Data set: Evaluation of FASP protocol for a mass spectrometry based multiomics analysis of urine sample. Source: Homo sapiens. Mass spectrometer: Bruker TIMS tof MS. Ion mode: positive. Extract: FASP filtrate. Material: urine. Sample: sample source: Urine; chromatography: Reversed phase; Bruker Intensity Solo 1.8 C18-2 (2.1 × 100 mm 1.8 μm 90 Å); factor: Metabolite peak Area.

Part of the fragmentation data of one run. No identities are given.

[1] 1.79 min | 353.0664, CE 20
mass = [43.054,45.033,61.038,83.012,85.028,115.001,120.064,141.017,232.139,232.865];
rel = [6001,5728,4546,4910,5273,6362,4456,10000,4092,4182];

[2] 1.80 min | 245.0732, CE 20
mass = [41.038,44.049,53.038,54.033,55.017,65.037,125.033,155.043,167.043,191.043];
rel = [7578,4441,3474,5625,9307,4321,8271,4509,3677,10000];

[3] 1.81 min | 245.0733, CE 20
mass = [43.018,44.049,54.033,55.017,56.049,57.033,125.033,163.047,179.043,191.042];
rel = [3081,2864,4343,10000,3062,3909,4946,3293,3228,5435];

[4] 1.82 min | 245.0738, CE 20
mass = [43.017,44.049,53.038,54.033,55.017,125.032,155.044,163.048,191.042,209.053];
rel = [5371,5264,4805,8745,10000,9570,7861,4751,7471,5635];

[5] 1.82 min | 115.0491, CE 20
mass = [40.026,42.033,42.065,43.018,44.050,44.996,55.016,60.044,70.065,73.038];
rel = [1138,2517,1356,1549,1138,1719,10000,1381,3076,1501];

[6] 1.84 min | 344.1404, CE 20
mass = [43.018,45.032,45.051,85.027,95.061,133.085,168.111,169.034,173.064,203.134];
rel = [2671,2252,2023,2825,6562,2100,10000,4084,2023,3130];

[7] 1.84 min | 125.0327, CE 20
mass = [42.033,54.033,55.018,55.026,56.048,70.064];
rel = [10000,8096,9429,3333,1714,5903];

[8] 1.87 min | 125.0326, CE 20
mass = [42.034,43.028,54.033,55.017,56.054,82.032,84.043,108.008];
rel = [3579,1122,3250,10000,774,1566,754,1219];

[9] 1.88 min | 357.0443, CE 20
mass = [42.033,43.042,69.032,113.057,114.065,158.079,181.052,182.079,217.127,217.152];
rel = [1721,931,3555,1270,10000,1354,1058,861,1058,1960];

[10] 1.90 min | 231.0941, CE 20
mass = [43.018,46.028,60.079,70.027,70.063,88.038,116.070,125.074,127.081,171.073];
rel = [7852,5288,3718,3513,10000,3555,3718,2852,2644,2976];

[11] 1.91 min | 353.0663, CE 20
mass = [55.018,61.038,70.064,113.022,124.082,139.496,164.033,177.036,178.091,184.098];
rel = [5356,7588,4644,5000,4285,4019,3840,10000,5894,3928];

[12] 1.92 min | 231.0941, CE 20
mass = [43.018,56.049,70.029,70.064,88.038,116.069,125.069,158.042,171.074,196.056];
rel = [9136,2634,3467,10000,1967,4900,2666,2067,1899,2034];

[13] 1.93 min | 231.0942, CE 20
mass = [43.017,46.028,55.018,58.064,69.058,70.027,70.065,116.068,171.078,196.058];
rel = [8711,4883,1292,2089,1620,1996,10000,6245,1597,2559];

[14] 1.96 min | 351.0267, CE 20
mass = [60.080,85.027,158.024,166.049,181.067,186.019,190.031,230.010,264.120,307.132];
rel = [3820,10000,2083,1944,2709,7188,2361,1944,4027,1944];

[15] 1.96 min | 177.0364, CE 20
mass = [43.053,53.039,54.033,55.933,60.043,71.047,80.049,84.080,132.083,136.041];
rel = [5854,10000,4414,4504,4956,3875,3423,5586,3064,4055];

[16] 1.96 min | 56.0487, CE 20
mass = [54.457];
rel = [10000];

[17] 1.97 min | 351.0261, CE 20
mass = [60.045,85.028,91.871,124.020,163.973,171.063,186.019,217.991,230.010,243.075];
rel = [2626,4543,2878,2474,2525,8686,10000,2827,2827,3131];

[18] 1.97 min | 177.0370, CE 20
mass = [40.327,43.959,44.716,51.022,53.038,53.047,56.050,65.036,72.937,151.048];
rel = [1071,1071,1071,4644,10000,4880,5713,7261,5239,3096];

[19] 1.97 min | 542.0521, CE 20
mass = [157.049,199.078,212.959,235.070,267.052,279.974,358.007,452.020,469.025,500.003];
rel = [3635,3635,10000,3738,5151,5151,4243,8789,4243,4443];

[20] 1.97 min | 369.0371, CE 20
mass = [43.055,55.018,57.032,141.016,158.023,177.038,186.020,229.152,248.020,250.033];
rel = [2917,4785,4402,8423,3635,10000,7368,4641,8564,3301];

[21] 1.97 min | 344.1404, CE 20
mass = [43.028,85.028,95.059,112.085,130.084,141.017,150.102,168.111,169.032,169.114];
rel = [386,293,3005,1350,289,382,1278,10000,691,695];

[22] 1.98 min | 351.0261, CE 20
mass = [47.988,58.994,69.033,85.029,119.027,171.062,186.021,186.061,233.057,264.122];
rel = [2756,2223,2578,5779,2445,7113,10000,2667,2445,2979];

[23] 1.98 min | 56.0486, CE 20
mass = [45.337];
rel = [10000];

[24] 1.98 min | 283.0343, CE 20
mass = [43.017,45.033,46.064,59.048,68.048,116.012,120.993,142.083,162.020,224.101];
rel = [3745,8696,3779,4192,4226,2957,2096,10000,3162,2715];

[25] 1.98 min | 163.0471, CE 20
mass = [41.025,62.969,65.036,65.051,70.878,73.027,79.030,111.887,120.053];
rel = [10000,1305,4348,5796,1305,7681,8696,1305,7100];

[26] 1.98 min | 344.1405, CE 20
mass = [45.033,57.032,95.059,112.086,150.101,168.111,169.033,169.115,203.137,204.123];
rel = [444,412,2695,1899,898,10000,983,962,440,664];

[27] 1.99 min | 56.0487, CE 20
mass = [55.028];
rel = [10000];

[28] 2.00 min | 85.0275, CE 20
mass = [44.012,49.385,50.157,53.635,56.049,57.267,58.995,64.512,72.252,82.105];
rel = [7598,1200,1200,1200,10000,1200,7065,1200,8667,1200];

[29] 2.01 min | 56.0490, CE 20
mass = [45.167,56.050];
rel = [2000,10000];

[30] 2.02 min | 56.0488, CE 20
mass = [44.897];
rel = [10000];
